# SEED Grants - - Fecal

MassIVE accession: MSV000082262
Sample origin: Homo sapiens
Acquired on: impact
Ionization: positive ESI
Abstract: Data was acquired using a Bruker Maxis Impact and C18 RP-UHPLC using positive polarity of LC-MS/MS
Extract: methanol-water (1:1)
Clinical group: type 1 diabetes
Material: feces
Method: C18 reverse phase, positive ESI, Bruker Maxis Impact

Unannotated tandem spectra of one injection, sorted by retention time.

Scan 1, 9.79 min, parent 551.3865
117.0962:7 158.9713:7 240.9258:7 322.8722:7 331.2189:6 337.1088:14 338.1135:11 447.3106:8 549.3568:6 549.5053:6 551.3859:999

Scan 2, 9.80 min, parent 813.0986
115.0781:279 117.0939:600 175.1377:455 186.1296:654 233.1817:452 313.2062:331 331.2179:351 337.1149:391 389.2614:654 447.3055:860 505.3475:999 506.3516:313 563.3906:848 621.4348:885 679.4769:812 680.4853:314 737.5198:664 795.5559:351

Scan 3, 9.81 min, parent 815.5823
117.0941:5 447.3028:6 505.3440:6 563.3932:6 621.4326:6 679.4752:5 815.5822:999

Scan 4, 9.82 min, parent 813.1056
99.0836:335 117.0939:687 157.1086:381 157.1259:349 175.1378:474 186.1300:492 215.1538:315 233.1800:363 337.1151:389 389.2620:710 447.3061:999 505.3460:857 563.3909:940 621.4332:821 622.4391:304 679.4792:664 737.5176:556 795.5589:492

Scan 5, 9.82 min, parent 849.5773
814.5746:59 815.0745:57 815.5820:999 816.0833:921 816.5859:516 817.0875:192 817.5875:48

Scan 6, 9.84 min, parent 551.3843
226.9588:6 331.2184:6 337.1143:10 338.1141:10 389.2608:10 447.2959:7 505.3454:6 551.3848:999

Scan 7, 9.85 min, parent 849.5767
814.5735:69 815.0771:58 815.5809:999 816.0826:845 816.5853:468 817.0884:200 817.5895:53

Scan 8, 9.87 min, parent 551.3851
337.1125:9 338.1129:7 389.2617:10 447.2973:10 505.3502:6 549.3531:5 551.3854:999

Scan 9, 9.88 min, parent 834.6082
99.0827:256 115.0777:256 117.0942:813 157.1087:340 175.1372:530 186.1293:728 233.1816:379 389.2602:735 447.3039:999 505.3460:770 563.3901:629 621.4316:486 679.4773:565 737.5149:501 795.5692:337 800.5579:660 801.0618:564 801.5630:360

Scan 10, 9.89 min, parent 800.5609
99.0813:10 117.0936:25 157.1274:13 175.1377:15 226.9567:17 331.2191:11 389.2610:20 447.3044:28 505.3458:27 563.3914:27 621.4381:20 679.4783:23 737.5179:26 738.5185:11 777.5585:23 778.0497:11 795.5589:14 800.5582:999

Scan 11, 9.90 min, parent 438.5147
158.9667:26 300.8888:28 438.5144:999

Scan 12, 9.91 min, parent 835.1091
115.0794:262 117.0932:632 157.1073:256 157.1261:321 175.1373:387 226.9585:382 233.1812:271 389.2611:543 447.3044:513 505.3493:727 563.3898:535 621.4365:466 679.4784:500 737.5173:293 795.5574:346 800.5576:999 801.0601:764 801.5655:409

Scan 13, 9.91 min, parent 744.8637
226.9595:46 351.2333:16 496.3358:16 525.3611:24 554.3874:18 678.6022:16 725.5170:288 725.8510:224 726.1837:182 726.5203:102 726.8515:22 741.5184:17 741.5970:40 742.5107:17 742.6057:26 743.0320:16 743.2691:23 744.8650:999

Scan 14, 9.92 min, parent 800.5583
87.0464:10 117.0927:14 175.1396:11 226.9563:26 389.2596:11 447.3058:14 505.3479:9 563.3962:8 621.4340:16 679.4728:11 680.4790:8 732.6634:7 737.5181:11 777.5478:11 778.0507:9 778.5573:9 795.5618:9 800.5577:999

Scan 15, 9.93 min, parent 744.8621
226.9585:25 409.2780:14 438.3017:14 447.2997:16 496.3481:13 505.3450:18 525.3648:12 725.5145:201 725.8483:258 726.1824:159 726.5172:62 726.8493:27 741.5161:15 741.6065:27 742.6011:17 743.0165:24 743.2743:18 744.8644:999

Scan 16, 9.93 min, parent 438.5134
435.2909:31 436.2935:27 438.5141:999

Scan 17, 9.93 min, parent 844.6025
117.0957:10 175.1375:9 226.9595:10 563.3881:9 814.5695:13 815.0714:10 815.5814:156 816.0846:89 816.5837:29 841.6039:255 841.6960:9 841.9374:354 842.1533:10 842.2723:298 842.6063:160 842.7192:10 842.9409:79 844.6031:999

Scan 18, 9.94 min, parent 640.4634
226.9590:32 325.2061:89 337.1157:76 365.1451:30 388.8585:19 390.8615:30 636.9494:194 637.1993:274 637.3746:28 637.4529:247 637.5161:31 637.5609:44 637.7079:127 637.9483:58 638.2062:48 638.4543:41 638.5411:25 640.4614:999

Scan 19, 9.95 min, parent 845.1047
389.2606:7 447.3042:10 505.3469:6 563.3853:8 621.4349:8 815.5812:79 816.0861:49 816.5826:18 841.6048:140 841.9382:225 842.0992:10 842.1774:8 842.2717:179 842.6055:101 842.9390:41 843.2751:13 843.5983:65 845.1052:999

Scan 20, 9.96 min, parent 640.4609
158.9693:27 226.9594:39 322.8711:25 325.2083:66 337.1144:66 338.1178:26 390.8603:28 636.9504:174 637.2009:298 637.3570:54 637.4543:345 637.5506:60 637.7036:207 637.9517:93 638.2080:29 638.5555:36 638.6355:28 640.4589:999

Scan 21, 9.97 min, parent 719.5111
81.0325:23 157.1285:28 226.9578:60 380.2572:28 389.2574:24 398.8911:32 409.2740:49 438.3018:39 438.8007:29 447.3068:39 467.3200:39 496.3422:37 496.8462:28 525.3595:26 554.3853:23 621.4397:27 717.5009:25 719.5113:999

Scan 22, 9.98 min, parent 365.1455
90.9787:560 105.0379:36 158.9682:273 161.0204:30 163.0808:44 226.9595:108 243.1090:58 244.1127:27 365.1454:999

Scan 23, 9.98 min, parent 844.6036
117.0947:6 505.3447:5 563.3912:7 621.4319:7 679.4788:8 841.6021:47 841.9386:70 842.2729:49 842.6053:28 842.9393:11 844.6027:999

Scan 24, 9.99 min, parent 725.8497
216.9283:10 226.9629:13 351.2355:8 409.2780:22 438.2965:10 438.8032:9 467.3244:8 496.3426:23 563.3937:9 621.4255:12 679.4645:9 709.9995:9 710.2532:13 723.0049:8 723.5157:10 723.5657:12 724.3056:8 725.8499:999

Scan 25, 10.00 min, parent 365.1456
90.9792:478 158.9681:413 184.8938:51 226.9572:154 243.1062:103 363.2244:43 365.1455:999

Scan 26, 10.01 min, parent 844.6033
447.3029:7 505.3481:6 563.3903:6 621.4339:6 679.4749:6 737.5184:5 841.6021:24 841.9366:35 842.2720:25 842.6069:14 842.9390:7 844.6031:999

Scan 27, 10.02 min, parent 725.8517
157.1265:9 226.9550:11 409.2829:10 409.7769:8 438.8000:12 467.3232:12 467.8301:7 496.3348:7 621.4359:7 679.4841:11 710.0145:9 722.2915:7 722.5106:9 723.2594:7 723.4959:12 723.8031:7 724.1676:10 725.8507:999

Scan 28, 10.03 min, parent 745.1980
226.9568:17 265.9721:15 409.2785:11 438.3003:21 438.8039:9 447.3053:11 467.3208:12 496.3427:10 525.3657:9 525.8669:9 621.4310:11 679.4814:9 725.5181:46 725.8506:44 726.1808:27 726.5301:12 726.8501:11 745.1983:999

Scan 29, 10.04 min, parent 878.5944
843.5990:76 844.0931:53 844.6030:999 845.1047:950 845.6061:559 846.1078:228 846.6109:57

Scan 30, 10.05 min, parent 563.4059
90.9772:192 117.0945:113 158.9676:466 226.9571:999 233.1839:109 313.2069:144 331.2131:107 351.2343:136 380.7644:103 389.2603:227 409.2778:139 409.7784:102 429.2983:94 447.3034:238 467.3159:96 505.3414:102 561.0547:127 561.3958:140

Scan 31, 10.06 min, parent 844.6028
447.3042:5 505.3472:5 621.4330:6 841.6041:16 841.9373:19 842.2700:15 842.6030:11 844.6026:999

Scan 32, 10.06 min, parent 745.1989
117.0950:10 226.9588:14 262.2616:10 438.2965:14 467.3239:13 467.8221:8 496.3431:11 525.3660:9 679.4774:9 725.5153:32 725.8456:44 726.1862:26 726.5167:11 737.5151:7 742.5148:7 743.0298:12 743.5209:12 745.1982:999

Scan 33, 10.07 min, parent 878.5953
843.5947:59 844.0977:55 844.6021:999 845.1041:906 845.6057:571 846.1066:225 846.6071:54

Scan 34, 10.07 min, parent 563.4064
90.9787:229 117.0952:128 158.9679:719 226.9582:999 313.2032:120 351.2311:160 371.2511:146 380.2589:163 389.2618:217 409.2743:169 438.2967:264 447.3055:258 467.3233:178 496.3388:123 505.3457:204 560.7129:360 561.0533:223 561.4045:221

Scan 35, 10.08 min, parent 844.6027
505.3468:6 563.3893:6 621.4325:6 841.6022:16 841.9390:21 842.2716:15 842.6035:10 842.9396:5 844.6027:999

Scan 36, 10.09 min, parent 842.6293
117.0942:670 157.1078:380 157.1251:325 175.1371:455 186.1290:497 233.1829:308 389.2606:715 447.3055:836 505.3468:999 563.3911:902 564.3936:254 621.4313:925 679.4745:865 680.4813:336 737.5182:731 738.5234:340 795.5626:577 796.5684:295

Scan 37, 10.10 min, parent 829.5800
117.0938:22 175.1380:18 226.9582:31 233.1788:11 331.2190:12 389.2592:24 447.3031:19 505.3485:22 563.3906:18 621.4317:19 679.4761:26 737.5235:18 803.2341:31 803.5742:35 803.9107:18 806.5740:16 827.5923:17 829.5789:999

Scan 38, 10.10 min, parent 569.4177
90.9791:209 158.9685:547 226.9574:999 313.2051:47 322.8695:48 331.2230:61 371.2531:55 389.2589:65 438.2964:50 447.3033:60 505.3492:99 563.3912:97 566.4127:81 566.9184:52

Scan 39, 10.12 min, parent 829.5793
117.0942:21 175.1370:18 226.9560:34 389.2603:10 447.3078:18 505.3444:15 563.3924:20 621.4331:16 679.4727:14 737.5190:14 802.9037:15 803.2455:38 803.5789:35 803.9108:19 807.0834:10 827.5748:13 827.8273:12 829.5799:999

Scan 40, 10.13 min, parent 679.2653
226.9583:23 337.1131:476 338.1153:105 365.1456:999 366.1487:235 367.1504:24 677.4821:24

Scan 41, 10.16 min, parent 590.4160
90.9790:7 158.9704:7 216.9299:7 226.9548:10 252.8825:12 389.2643:10 447.3108:9 570.7338:28 571.0638:18 571.4094:12 587.4288:11 587.5589:45 588.4211:22 588.5901:47 588.9147:9 590.4148:999

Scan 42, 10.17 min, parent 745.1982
117.0943:7 226.9581:7 380.2545:8 409.2785:11 438.2986:12 447.3020:8 467.3225:14 496.3424:9 496.8474:6 505.3476:6 525.3621:9 583.4125:7 679.4786:7 725.5109:8 725.8503:6 737.5190:7 743.0314:7 745.1990:999

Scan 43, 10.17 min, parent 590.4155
158.9696:6 447.3064:7 570.7250:10 571.0663:10 571.4053:6 587.4265:5 587.5620:22 588.4185:8 588.5662:15 588.5891:15 590.4156:999

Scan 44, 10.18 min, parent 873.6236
117.0934:8 175.1382:6 186.1300:6 226.9569:5 389.2613:6 447.3048:8 505.3484:8 563.3866:5 593.2823:7 621.4343:7 679.4752:6 737.5225:6 844.6035:30 845.1050:24 845.6036:9 871.5964:14 873.6244:999

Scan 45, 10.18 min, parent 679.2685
226.9556:42 337.1137:460 338.1151:93 365.1450:999 366.1494:244 367.1517:23 677.4762:30

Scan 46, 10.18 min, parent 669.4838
90.9777:47 129.9919:26 158.9695:101 226.9592:164 265.9689:41 337.1120:29 365.1528:55 651.7071:25 665.9751:93 666.2251:86 666.3966:26 666.4702:95 666.7239:49 666.9761:48 667.2256:24 667.4595:60 667.7966:69 669.4828:999

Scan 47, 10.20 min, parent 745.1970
226.9579:7 380.2581:7 380.7596:6 389.2594:6 409.2783:12 438.2999:13 467.3183:11 467.8230:9 496.3416:14 505.3452:7 525.3625:8 554.3843:6 583.4076:6 679.4751:5 725.5168:5 725.8572:7 737.5196:8 745.1973:999

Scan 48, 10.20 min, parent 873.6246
117.0938:5 447.3018:6 505.3452:6 563.3889:7 621.4341:6 679.4737:7 737.5228:6 844.6014:6 871.5955:8 873.6243:999

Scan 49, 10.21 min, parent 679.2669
158.9676:30 226.9572:42 337.1129:459 338.1148:101 365.1453:999 366.1493:224 367.1507:32 676.4907:32 677.4576:27

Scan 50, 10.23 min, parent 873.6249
389.2636:5 447.3034:8 505.3467:6 563.3877:6 621.4338:5 679.4755:6 737.5145:6 873.6240:999

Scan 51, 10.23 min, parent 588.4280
313.2068:489 389.2595:999 409.2763:643 447.3054:955 467.3238:584 505.3480:827 563.3895:819 564.3951:455

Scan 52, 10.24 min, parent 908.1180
872.6179:69 873.1154:47 873.6248:999 874.1264:819 874.6261:451 875.1293:193 875.6299:69

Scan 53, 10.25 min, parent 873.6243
447.3027:5 505.3444:6 563.3865:5 621.4305:6 679.4752:6 737.5200:6 873.6242:999

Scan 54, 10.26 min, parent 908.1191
872.6181:53 873.1186:53 873.6245:999 874.1266:787 874.6287:445 875.1276:198 875.6311:64 876.1339:21

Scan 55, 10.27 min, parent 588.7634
313.2021:287 351.2355:267 389.2592:707 409.2766:364 447.3038:999 467.3165:318 496.3444:310 505.3498:867 563.3885:667 585.2209:271

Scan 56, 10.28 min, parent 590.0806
447.3042:6 590.0800:999

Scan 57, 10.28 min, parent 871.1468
117.0945:710 157.1082:538 175.1373:531 186.1289:498 215.1527:359 233.1817:384 389.2620:685 447.3032:833 505.3455:855 563.3903:999 621.4318:956 622.4366:410 679.4745:923 680.4762:383 737.5189:888 738.5211:383 795.5601:675 853.6036:550

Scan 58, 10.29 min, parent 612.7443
216.9258:29 226.9583:56 307.3207:38 308.3078:30 589.4097:50 589.7291:21 590.0800:999 590.4159:964 590.7499:540 591.0837:248 591.4167:65 591.7557:38 609.4295:84 609.7627:76 610.0989:49 610.4271:43 610.5706:31

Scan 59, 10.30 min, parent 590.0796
447.3017:6 590.0791:999

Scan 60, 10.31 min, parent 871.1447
99.0832:287 117.0934:539 157.1260:347 175.1379:493 186.1291:497 233.1808:344 389.2598:491 447.3028:690 505.3471:882 563.3893:827 621.4316:999 622.4334:300 679.4775:865 680.4785:297 737.5181:758 795.5635:644 796.5665:335 853.6056:389
